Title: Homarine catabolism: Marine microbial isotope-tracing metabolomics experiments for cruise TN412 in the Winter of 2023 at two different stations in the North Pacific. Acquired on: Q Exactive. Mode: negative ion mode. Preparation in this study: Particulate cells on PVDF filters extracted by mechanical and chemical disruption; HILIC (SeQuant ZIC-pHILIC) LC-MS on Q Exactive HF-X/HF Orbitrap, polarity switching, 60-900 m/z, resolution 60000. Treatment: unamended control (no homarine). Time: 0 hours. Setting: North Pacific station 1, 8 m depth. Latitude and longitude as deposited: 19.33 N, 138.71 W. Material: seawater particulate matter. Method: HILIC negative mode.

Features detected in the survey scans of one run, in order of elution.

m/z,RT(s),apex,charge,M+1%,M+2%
148.863,635,5.8e4,-,-,-
211.277,635,2.9e4,-,-,-
300.980,635,2.9e4,-,-,-
151.039,635,2.4e4,-,-,-
155.011,636,1.0e5,-,-,-
107.035,636,9.9e4,-,-,-
145.051,636,5.1e4,-,-,-
408.900,636,3.2e4,-,-,-
61.027,638,5.3e4,-,-,-
61.017,638,4.1e4,-,-,-
115.003,639,2.7e4,-,-,-
82.960,639,2.4e4,-,-,-
198.954,640,4.5e4,-,-,-
148.025,642,2.0e4,-,-,-
347.891,643,4.6e4,-,-,-
114.935,643,2.5e4,-,-,-
165.040,645,1.7e4,-,-,-
329.923,645,1.6e4,-,-,-
171.019,646,1.6e4,-,-,-
190.936,647,1.9e4,-,-,-
181.071,648,2.9e4,-,-,-
162.838,648,2.3e4,-,-,-
78.958,648,2.2e4,-,-,-
289.070,649,8.5e4,-,-,-
61.017,649,5.4e4,-,-,-
168.049,649,2.0e4,-,-,-
268.914,650,5.7e4,-,-,-
61.004,650,4.7e4,-,-,-
291.067,650,3.3e4,-,-,-
287.880,650,2.2e4,-,-,-
199.170,651,2.1e4,-,-,-
270.911,652,2.7e4,-,-,-
97.972,653,5.0e4,-,-,-
219.045,653,4.9e4,-,-,-
61.001,654,1.3e5,-,-,-
217.048,654,1.2e5,-,-,-
207.030,654,2.7e4,-,-,-
330.481,655,1.6e4,-,-,-
327.120,656,4.4e4,-,-,-
838.006,657,4.4e4,-,-,-
129.018,659,8.6e4,-,-,-
198.023,660,2.8e4,-,-,-
109.040,660,2.4e4,-,-,-
289.877,660,2.0e4,-,-,-
146.024,660,1.9e4,-,-,-
290.874,661,3.7e4,-,-,-
377.086,661,2.0e4,-,-,-
154.017,661,1.2e5,-,-,-
149.045,661,3.0e4,-,-,-
94.994,661,2.3e4,-,-,-
100.003,661,2.2e4,-,-,-
87.008,662,1.6e5,-,-,-
191.056,662,5.1e4,-,-,-
157.010,662,3.8e4,-,-,-
127.942,662,2.4e4,-,-,-
143.034,662,1.3e4,-,-,-
108.936,663,1.6e4,-,-,-
230.986,663,1.4e4,-,-,-
286.880,664,2.0e5,-,-,-
173.081,665,3.5e4,-,-,-
199.004,665,2.6e4,-,-,-
115.003,666,1.9e5,-,-,-
112.958,666,1.6e4,-,-,-
178.949,666,1.3e4,-,-,-
245.043,667,2.1e5,1,9,-
250.976,667,3.6e4,-,-,-
91.966,667,2.9e4,-,-,-
344.979,667,2.2e4,-,-,-
305.977,667,2.0e4,-,-,-
215.010,667,1.8e4,-,-,-
123.948,668,6.6e4,-,-,-
125.945,668,6.4e4,-,-,-
99.969,668,3.1e4,-,-,-
839.004,668,2.3e4,-,-,-
695.999,668,2.1e4,-,-,-
252.973,668,2.0e4,-,-,-
173.045,668,1.6e4,-,-,-
836.676,668,1.5e4,-,-,-
74.939,669,2.2e5,-,-,-
107.035,669,1.0e5,-,-,-
71.013,669,8.4e4,-,-,-
145.051,669,7.2e4,-,-,-
157.051,669,4.9e4,-,-,-
460.993,670,2.7e4,-,-,-
693.337,670,2.1e4,-,-,-
242.103,670,1.6e4,-,-,-
167.013,670,1.5e4,-,-,-
491.488,670,1.3e4,-,-,-
248.053,671,1.5e5,1,11,-
203.056,671,6.0e4,-,-,-
246.982,671,3.5e4,-,-,-
838.672,671,3.2e4,-,-,-
407.990,671,2.8e4,-,-,-
299.986,671,2.3e4,-,-,-
597.495,671,2.0e4,-,-,-
160.061,671,1.9e4,-,-,-
114.935,671,1.9e4,-,-,-
116.006,671,1.7e4,-,-,-
87.008,672,1.4e5,-,-,-
68.995,672,7.5e4,-,-,-
355.985,672,2.7e4,-,-,-
84.990,672,2.5e4,-,-,-
489.491,672,1.9e4,-,-,-
89.023,673,1.4e5,-,-,-
117.018,673,1.4e5,1,10,-
179.056,673,4.6e4,-,-,-
130.924,673,4.5e4,-,-,-
303.980,673,4.4e4,-,-,-
144.991,673,3.7e4,-,-,-
172.007,673,3.4e4,-,-,-
694.668,673,3.1e4,-,-,-
196.801,673,2.8e4,-,-,-
622.998,673,2.2e4,-,-,-
116.034,673,2.0e4,-,-,-
128.034,673,1.7e4,-,-,-
61.978,673,1.6e4,-,-,-
127.039,673,1.4e4,-,-,-
277.093,673,1.4e4,-,-,-
144.969,674,9.0e4,-,-,-
107.035,674,8.7e4,-,-,-
112.998,674,7.5e4,-,-,-
123.948,674,6.9e4,-,-,-
145.051,674,6.1e4,-,-,-
250.049,674,4.9e4,-,-,-
98.973,674,4.9e4,-,-,-
330.482,674,4.5e4,-,-,-
356.983,674,4.5e4,-,-,-
354.986,674,4.3e4,-,-,-
194.803,674,4.1e4,-,-,-
148.891,674,3.7e4,-,-,-
171.066,674,3.4e4,-,-,-
226.869,674,3.3e4,-,-,-
163.062,674,3.1e4,-,-,-
498.992,674,2.8e4,-,-,-
99.008,674,2.7e4,-,-,-
517.990,674,2.3e4,-,-,-
180.989,674,2.2e4,-,-,-
90.009,674,2.2e4,-,-,-
192.806,674,2.1e4,-,-,-
382.486,674,1.9e4,-,-,-
162.982,674,1.4e4,-,-,-
112.985,675,2.4e5,-,-,-
88.003,675,2.0e5,-,-,-
89.969,675,1.7e5,-,-,-
197.973,675,1.4e5,-,-,-
288.877,675,1.3e5,-,-,-
301.983,675,6.4e4,-,-,-
329.483,675,6.2e4,-,-,-
462.990,675,4.5e4,-,-,-
327.486,675,3.1e4,-,-,-
199.970,675,3.0e4,-,-,-
464.987,675,3.0e4,-,-,-
357.982,675,2.7e4,-,-,-
596.497,675,1.7e4,-,-,-
408.988,675,1.7e4,-,-,-
193.979,676,1.8e5,-,-,-
328.484,676,4.7e4,-,-,-
106.922,676,4.2e4,-,-,-
210.899,676,3.6e4,-,-,-
695.334,676,3.3e4,-,-,-
836.009,676,3.2e4,1,53,-
110.916,676,1.8e4,-,-,-
230.986,676,1.7e4,-,-,-
108.919,676,4.9e4,-,-,-
228.866,676,3.9e4,-,-,-
148.051,676,3.5e4,-,-,-
409.986,676,3.1e4,-,-,-
134.035,676,3.0e4,-,-,-
837.341,676,2.9e4,-,-,-
463.988,676,2.6e4,-,-,-
69.008,676,2.1e4,-,-,-
244.986,676,2.0e4,-,-,-
114.019,676,2.0e4,-,-,-
319.242,676,2.0e4,-,-,-
92.024,677,6.0e4,-,-,-
208.902,677,5.7e4,-,-,-
107.043,677,4.6e4,-,-,-
62.984,677,4.0e4,-,-,-
68.013,677,2.9e4,-,-,-
95.024,677,2.5e4,-,-,-
186.078,677,2.2e4,-,-,-
65.997,677,2.1e4,-,-,-
63.991,678,6.6e4,-,-,-
345.131,678,2.4e4,-,-,-
172.925,678,1.7e4,-,-,-
102.019,678,1.7e4,-,-,-
286.107,680,3.1e4,-,-,-
346.891,681,2.4e5,-,-,-
88.003,681,2.4e5,-,-,-
132.056,681,8.7e4,-,-,-
134.864,681,5.4e4,-,-,-
198.954,681,3.8e4,-,-,-
185.010,681,3.3e4,-,-,-
150.886,682,2.1e5,-,-,-
215.033,682,1.7e5,-,-,-
330.920,682,1.4e5,-,-,-
148.863,682,1.3e5,-,-,-
210.842,682,1.2e5,-,-,-
174.077,682,1.1e5,-,-,-
134.894,682,1.0e5,-,-,-
118.050,682,1.0e5,-,-,-
132.867,682,9.1e4,-,-,-
169.098,682,8.3e4,-,-,-
286.912,682,7.0e4,-,-,-
134.883,682,6.0e4,-,-,-
61.027,682,5.2e4,-,-,-
377.086,682,4.8e4,-,-,-
183.052,682,4.6e4,-,-,-
305.088,682,4.5e4,-,-,-
232.924,682,3.9e4,-,-,-
74.024,682,3.4e4,-,-,-
110.925,682,3.4e4,-,-,-
136.862,682,2.8e4,-,-,-
157.907,683,2.4e5,-,-,-
129.018,683,1.7e5,-,-,-
119.946,683,1.3e5,-,-,-
237.124,683,1.1e5,-,-,-
197.808,683,6.9e4,-,-,-
135.029,683,6.5e4,-,-,-
126.903,683,6.1e4,-,-,-
160.841,683,5.2e4,-,-,-
195.811,683,5.1e4,-,-,-
328.169,683,5.0e4,-,-,-
162.838,683,5.0e4,-,-,-
121.943,683,4.3e4,-,-,-
242.104,683,3.2e4,-,-,-
201.077,683,3.0e4,-,-,-
187.061,683,3.0e4,-,-,-
132.920,684,6.2e4,-,-,-
76.958,684,5.7e4,-,-,-
300.980,684,3.5e4,-,-,-
226.925,684,2.9e4,-,-,-
170.833,684,2.6e4,-,-,-
124.050,684,2.0e4,-,-,-
246.898,685,1.4e5,-,-,-
74.961,685,1.3e5,-,-,-
198.892,685,9.6e4,-,-,-
141.000,685,7.8e4,-,-,-
212.877,685,3.5e4,-,-,-
211.277,685,3.5e4,-,-,-
180.926,686,1.9e5,-,-,-
157.123,686,1.3e5,-,-,-
115.039,686,1.2e5,-,-,-
248.895,686,4.5e4,-,-,-
148.025,686,3.0e4,-,-,-
151.039,686,2.4e4,-,-,-
61.002,687,2.2e5,-,-,-
107.035,687,1.7e5,-,-,-
132.056,687,1.4e5,-,-,-
286.891,687,8.5e4,-,-,-
61.036,687,7.7e4,-,-,-
130.040,687,7.0e4,-,-,-
131.035,687,6.4e4,-,-,-
121.051,687,6.0e4,-,-,-
163.062,687,4.9e4,-,-,-
171.067,687,4.9e4,-,-,-
90.009,687,4.5e4,-,-,-
288.887,687,4.0e4,-,-,-
91.029,688,9.0e4,-,-,-
105.045,688,7.0e4,-,-,-
68.013,688,6.6e4,-,-,-
134.035,688,4.9e4,-,-,-
212.134,688,3.7e4,-,-,-
83.024,689,1.3e5,-,-,-
109.040,689,1.3e5,-,-,-
65.013,689,8.3e4,-,-,-
92.024,689,6.3e4,-,-,-
157.051,689,6.0e4,-,-,-
120.056,689,5.9e4,-,-,-
182.923,689,5.3e4,-,-,-
136.051,689,4.8e4,-,-,-
159.066,689,3.1e4,-,-,-
283.264,689,2.2e5,1,23,-
140.965,689,4.9e4,-,-,-
243.099,690,7.0e4,-,-,-
312.012,690,4.4e4,-,-,-
328.879,691,8.3e4,-,-,-
394.851,691,4.5e4,-,-,-
199.170,691,4.3e4,-,-,-
204.913,692,4.8e4,-,-,-
244.906,692,4.8e4,-,-,-
184.967,692,2.6e4,-,-,-
147.029,692,2.1e4,-,-,-
195.051,693,7.4e4,-,-,-
246.930,693,6.8e4,-,-,-
334.897,694,1.4e5,-,-,-
400.868,694,7.5e4,-,-,-
268.925,694,4.7e4,-,-,-
74.023,694,2.6e4,-,-,-
141.000,695,9.3e4,-,-,-
135.970,695,4.9e4,-,-,-
272.019,695,4.8e4,-,-,-
348.869,695,4.5e4,-,-,-
154.061,696,7.0e4,-,-,-
175.061,696,4.0e4,-,-,-
113.023,696,3.2e4,-,-,-
95.975,697,2.2e5,-,-,-
88.039,697,6.8e4,-,-,-
346.872,697,6.7e4,-,-,-
61.027,698,7.6e4,-,-,-
318.096,698,4.5e4,-,-,-
114.935,699,2.7e4,-,-,-
178.036,700,1.9e5,-,-,-
61.115,700,1.8e5,-,-,-
214.080,700,1.5e5,-,-,-
256.915,700,6.5e4,-,-,-
256.236,700,6.3e4,-,-,-
406.869,700,3.5e4,-,-,-
328.925,700,3.4e4,-,-,-
61.017,701,1.3e5,-,-,-
171.006,701,5.6e4,-,-,-
312.901,701,4.1e4,-,-,-
150.937,701,3.5e4,-,-,-
228.070,701,3.4e4,-,-,-
234.932,701,1.5e5,-,-,-
91.029,701,6.7e4,-,-,-
254.907,701,4.4e4,-,-,-
124.050,701,3.4e4,-,-,-
293.176,701,3.2e4,-,-,-
210.931,702,2.3e5,-,-,-
165.040,702,1.8e5,-,-,-
155.946,702,1.8e5,-,-,-
61.027,702,6.9e4,-,-,-
209.934,702,6.4e4,-,-,-
234.921,702,6.4e4,-,-,-
310.902,703,1.8e5,-,-,-
292.892,703,1.6e5,-,-,-
156.954,703,1.6e5,-,-,-
78.966,703,1.2e5,-,-,-
233.924,703,1.1e5,-,-,-
235.953,703,1.1e5,-,-,-
288.909,703,1.1e5,-,-,-
300.904,703,9.7e4,-,-,-
322.886,703,8.7e4,-,-,-
313.931,703,6.5e4,-,-,-
128.034,703,5.0e4,-,-,-
364.889,703,5.0e4,-,-,-
287.912,703,4.7e4,-,-,-
136.936,703,3.6e4,-,-,-
126.002,704,6.1e4,-,-,-
283.638,704,5.1e4,-,-,-
98.951,704,5.1e4,-,-,-
211.277,704,5.0e4,-,-,-
176.929,704,4.7e4,-,-,-
206.046,704,4.5e4,-,-,-
143.034,704,4.0e4,-,-,-
300.980,704,3.9e4,-,-,-
135.970,704,3.2e4,-,-,-
77.968,705,1.1e5,-,-,-
216.921,705,6.8e4,-,-,-
212.132,705,5.1e4,-,-,-
134.972,706,1.7e5,-,-,-
406.902,706,9.9e4,-,-,-
96.984,706,9.6e4,-,-,-
170.996,706,7.3e4,-,-,-
163.061,706,4.3e4,-,-,-
193.014,706,4.2e4,-,-,-
79.956,707,7.2e4,-,-,-
168.024,707,4.9e4,-,-,-
311.902,707,4.4e4,-,-,-
143.070,707,4.0e4,-,-,-
127.025,708,4.7e4,-,-,-
141.001,710,1.0e5,-,-,-
273.989,710,3.9e4,-,-,-
159.066,710,3.9e4,-,-,-
339.961,710,3.6e4,-,-,-
117.091,711,1.0e5,-,-,-
130.027,711,8.0e4,-,-,-
272.019,711,3.3e4,-,-,-
214.080,712,1.7e5,-,-,-
140.965,712,5.1e4,-,-,-
146.965,714,7.5e4,-,-,-
211.037,714,3.6e4,-,-,-
328.880,714,5.6e4,-,-,-
124.052,714,3.5e4,-,-,-
83.024,715,1.7e5,-,-,-
61.002,715,1.5e5,-,-,-
109.040,715,1.4e5,-,-,-
91.029,715,1.3e5,-,-,-
65.013,715,7.7e4,-,-,-
145.050,715,5.9e4,-,-,-
157.050,715,4.0e4,-,-,-
187.061,715,3.9e4,-,-,-
212.877,716,4.2e4,-,-,-
135.970,716,3.0e4,-,-,-
61.027,717,8.5e4,-,-,-
312.011,717,3.9e4,-,-,-
61.009,717,3.7e4,-,-,-
148.025,717,2.4e4,-,-,-
98.024,718,7.2e4,-,-,-
246.930,718,4.5e4,-,-,-
148.112,718,4.4e4,-,-,-
244.906,718,3.2e4,-,-,-
74.024,719,3.4e4,-,-,-
311.036,721,1.0e5,-,-,-
351.029,721,7.1e4,-,-,-
199.170,721,5.3e4,-,-,-
86.024,721,4.6e4,-,-,-
127.050,723,6.8e4,-,-,-
500.984,723,3.9e4,-,-,-
